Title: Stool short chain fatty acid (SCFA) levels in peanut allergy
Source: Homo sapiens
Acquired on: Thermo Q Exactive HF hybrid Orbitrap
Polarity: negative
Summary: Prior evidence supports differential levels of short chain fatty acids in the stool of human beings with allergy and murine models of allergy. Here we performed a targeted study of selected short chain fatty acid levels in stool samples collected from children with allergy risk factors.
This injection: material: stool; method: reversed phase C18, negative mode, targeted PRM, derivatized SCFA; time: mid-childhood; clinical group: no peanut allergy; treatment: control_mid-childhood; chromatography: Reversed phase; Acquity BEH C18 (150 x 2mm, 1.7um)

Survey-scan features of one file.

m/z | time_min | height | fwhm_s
199.058 | 8.21 | 1.5e4 | 6
486.176 | 8.21 | 1.5e4 | 3
232.763 | 8.22 | 2.4e4 | 13
259.933 | 8.22 | 2.3e4 | 5
343.906 | 8.22 | 1.6e4 | 64
402.012 | 8.22 | 1.1e4 | 5
362.941 | 8.22 | 2.1e4 | 8
400.909 | 8.22 | 2.1e4 | 5
368.034 | 8.22 | 1.8e4 | 4
320.065 | 8.22 | 1.6e4 | 3
176.817 | 8.22 | 1.4e4 | 32
162.892 | 8.22 | 1.4e4 | 4
471.088 | 8.23 | 2.4e4 | 3
308.916 | 8.23 | 1.6e4 | 4
196.946 | 8.25 | 1.7e4 | 9
340.024 | 8.25 | 1.4e4 | 3
324.013 | 8.25 | 1.2e4 | 2
461.162 | 8.25 | 1.4e4 | 1
227.092 | 8.25 | 1.4e4 | 17
154.918 | 8.25 | 1.2e4 | 12
433.871 | 8.25 | 9.2e3 | 48
287.906 | 8.25 | 8.5e3 | 30
181.946 | 8.25 | 7.8e3 | 2
312.120 | 8.25 | 7.6e3 | 2
283.913 | 8.26 | 1.5e4 | 60
343.867 | 8.26 | 1.3e4 | 61
321.985 | 8.26 | 1.3e4 | 2
326.904 | 8.26 | 1.1e4 | 60
228.963 | 8.26 | 1.1e4 | 25
324.999 | 8.26 | 1.0e4 | 2
248.919 | 8.26 | 9.6e3 | 45
250.887 | 8.26 | 9.6e3 | 60
444.102 | 8.26 | 7.9e3 | 2
198.079 | 8.26 | 7.5e3 | 2
427.858 | 8.26 | 7.1e3 | 2
253.903 | 8.26 | 5.8e3 | 7
156.894 | 8.26 | 5.8e3 | 23
252.012 | 8.26 | 1.3e4 | 48
234.761 | 8.26 | 1.2e4 | 5
475.268 | 8.26 | 1.2e4 | 2
322.974 | 8.26 | 9.3e3 | 2
153.932 | 8.26 | 9.3e3 | 31
366.086 | 8.26 | 8.9e3 | 3
494.120 | 8.26 | 7.2e3 | 2
180.929 | 8.26 | 5.6e3 | 2
184.889 | 8.26 | 5.3e3 | 4
334.911 | 8.26 | 5.3e3 | 41
302.899 | 8.27 | 1.4e4 | 38
288.900 | 8.27 | 9.3e3 | 60
228.188 | 8.27 | 8.0e3 | 1
157.050 | 8.27 | 7.3e3 | 60
162.019 | 8.27 | 7.2e3 | 19
291.884 | 8.27 | 6.7e3 | 42
231.331 | 8.27 | 5.6e3 | 1
225.045 | 8.27 | 2.5e4 | 3
442.894 | 8.27 | 1.3e4 | 61
200.933 | 8.27 | 6.5e3 | 17
156.066 | 8.27 | 5.8e3 | 3
230.766 | 8.28 | 1.2e4 | 6
170.985 | 8.28 | 7.7e3 | 60
180.923 | 8.28 | 6.3e3 | 3
257.909 | 8.28 | 5.1e3 | 10
156.924 | 8.28 | 4.3e3 | 27
492.806 | 8.28 | 4.0e3 | 12
489.871 | 8.28 | 5.6e3 | 9
166.926 | 8.28 | 5.2e3 | 2
229.132 | 8.28 | 4.3e3 | 2
277.877 | 8.29 | 1.2e4 | 61
321.904 | 8.29 | 8.6e3 | 53
324.859 | 8.29 | 5.4e3 | 25
411.239 | 8.29 | 3.8e3 | 2
445.112 | 8.29 | 7.3e3 | 2
229.108 | 8.29 | 4.9e3 | 2
160.915 | 8.29 | 4.7e3 | 53
218.970 | 8.29 | 4.7e3 | 19
390.892 | 8.29 | 3.8e3 | 4
241.882 | 8.29 | 1.4e4 | 60
389.085 | 8.29 | 1.1e4 | 3
157.871 | 8.29 | 7.3e3 | 3
199.899 | 8.30 | 1.0e4 | 61
237.897 | 8.30 | 4.6e3 | 57
181.937 | 8.30 | 4.2e3 | 5
354.896 | 8.30 | 4.1e3 | 2
228.994 | 8.30 | 5.8e3 | 56
180.930 | 8.30 | 5.2e3 | 8
369.906 | 8.31 | 6.4e3 | 59
321.943 | 8.31 | 5.3e3 | 58
300.902 | 8.31 | 1.7e4 | 61
235.990 | 8.31 | 9.1e3 | 6
248.900 | 8.31 | 5.7e3 | 58
166.926 | 8.31 | 5.4e3 | 55
436.153 | 8.31 | 4.0e3 | 2
385.874 | 8.31 | 3.8e3 | 4
420.841 | 8.32 | 1.5e4 | 60
154.927 | 8.32 | 1.3e4 | 57
285.927 | 8.32 | 4.4e3 | 2
352.079 | 8.33 | 7.6e3 | 4
398.084 | 8.33 | 6.8e3 | 3
320.904 | 8.33 | 5.9e3 | 16
228.160 | 8.34 | 1.9e4 | 4
293.885 | 8.34 | 1.0e4 | 60
233.946 | 8.34 | 7.6e3 | 59
393.082 | 8.34 | 6.9e3 | 3
361.872 | 8.34 | 1.5e4 | 60
344.145 | 8.34 | 8.0e3 | 3
157.871 | 8.34 | 7.3e3 | 2
379.922 | 8.34 | 4.0e3 | 4
225.167 | 8.34 | 9.3e3 | 2
256.073 | 8.34 | 7.5e3 | 9
248.068 | 8.34 | 5.7e3 | 4
222.906 | 8.34 | 3.8e3 | 2
313.112 | 8.35 | 8.9e3 | 5
310.160 | 8.35 | 8.9e3 | 2
323.057 | 8.35 | 6.0e3 | 9
181.917 | 8.35 | 4.2e3 | 6
179.034 | 8.35 | 3.9e3 | 16
385.939 | 8.35 | 5.4e3 | 58
157.871 | 8.36 | 6.7e3 | 2
445.200 | 8.36 | 6.2e3 | 3
297.117 | 8.36 | 5.2e3 | 4
296.089 | 8.36 | 4.2e3 | 3
280.094 | 8.36 | 1.3e4 | 4
235.861 | 8.36 | 9.8e3 | 13
388.134 | 8.36 | 7.0e3 | 3
307.141 | 8.36 | 6.9e3 | 3
207.878 | 8.36 | 4.2e3 | 58
209.833 | 8.36 | 4.0e3 | 5
207.836 | 8.37 | 1.1e4 | 58
226.918 | 8.37 | 7.4e3 | 35
215.128 | 8.37 | 3.8e3 | 8
265.911 | 8.37 | 2.1e4 | 62
253.955 | 8.37 | 1.7e4 | 61
215.868 | 8.37 | 1.5e4 | 59
196.946 | 8.37 | 1.3e4 | 6
225.167 | 8.37 | 5.7e3 | 5
433.111 | 8.37 | 4.6e3 | 2
188.907 | 8.37 | 4.1e3 | 24
247.924 | 8.38 | 1.2e4 | 62
180.041 | 8.38 | 1.1e4 | 61
273.923 | 8.38 | 5.6e3 | 43
171.831 | 8.38 | 4.9e3 | 5
322.893 | 8.38 | 4.1e3 | 3
154.973 | 8.39 | 4.9e3 | 57
342.948 | 8.39 | 4.2e3 | 24
377.867 | 8.39 | 3.9e3 | 1
205.839 | 8.39 | 1.1e4 | 58
313.165 | 8.39 | 4.0e3 | 6
453.286 | 8.40 | 2.7e4 | 3
309.880 | 8.40 | 8.2e3 | 59
475.268 | 8.40 | 6.0e3 | 2
379.821 | 8.40 | 4.8e3 | 21
407.280 | 8.40 | 1.1e4 | 3
399.920 | 8.40 | 1.1e4 | 58
255.822 | 8.40 | 4.9e3 | 6
264.909 | 8.40 | 4.5e3 | 10
282.950 | 8.41 | 9.8e3 | 59
293.126 | 8.41 | 4.3e3 | 1
171.831 | 8.41 | 3.9e3 | 5
355.141 | 8.41 | 7.6e3 | 2
458.143 | 8.41 | 6.6e3 | 3
157.871 | 8.41 | 5.5e3 | 4
185.081 | 8.41 | 5.4e3 | 30
357.138 | 8.42 | 1.8e4 | 19
401.147 | 8.42 | 1.1e4 | 3
250.965 | 8.42 | 6.9e3 | 59
183.912 | 8.42 | 4.4e3 | 57
154.932 | 8.42 | 3.8e3 | 12
379.193 | 8.42 | 2.8e4 | 3
352.174 | 8.42 | 2.5e4 | 3
384.185 | 8.42 | 2.0e4 | 3
413.089 | 8.42 | 9.0e3 | 3
415.086 | 8.42 | 7.3e3 | 3
257.139 | 8.42 | 6.7e3 | 7
221.902 | 8.42 | 6.3e3 | 59
429.184 | 8.42 | 7.3e3 | 2
288.953 | 8.43 | 4.8e3 | 11
385.976 | 8.43 | 1.1e4 | 3
411.239 | 8.43 | 8.9e3 | 2
327.087 | 8.43 | 4.7e3 | 2
340.079 | 8.43 | 4.5e3 | 3
368.166 | 8.44 | 1.0e4 | 3
235.863 | 8.44 | 7.6e3 | 3
314.185 | 8.44 | 5.5e3 | 2
259.155 | 8.44 | 5.4e3 | 6
338.100 | 8.44 | 6.4e3 | 2
207.066 | 8.44 | 4.7e3 | 11
277.906 | 8.44 | 3.9e3 | 8
294.073 | 8.45 | 8.6e3 | 3
365.147 | 8.45 | 4.5e3 | 2
480.112 | 8.46 | 9.0e3 | 2
157.871 | 8.46 | 5.6e3 | 5
221.921 | 8.46 | 3.9e3 | 2
485.104 | 8.47 | 2.3e4 | 3
219.923 | 8.47 | 7.2e3 | 3
418.114 | 8.47 | 4.2e3 | 2
453.093 | 8.47 | 1.9e4 | 3
235.992 | 8.47 | 7.3e3 | 2
174.997 | 8.47 | 5.1e3 | 2
319.141 | 8.47 | 5.1e3 | 4
354.896 | 8.48 | 3.8e3 | 2
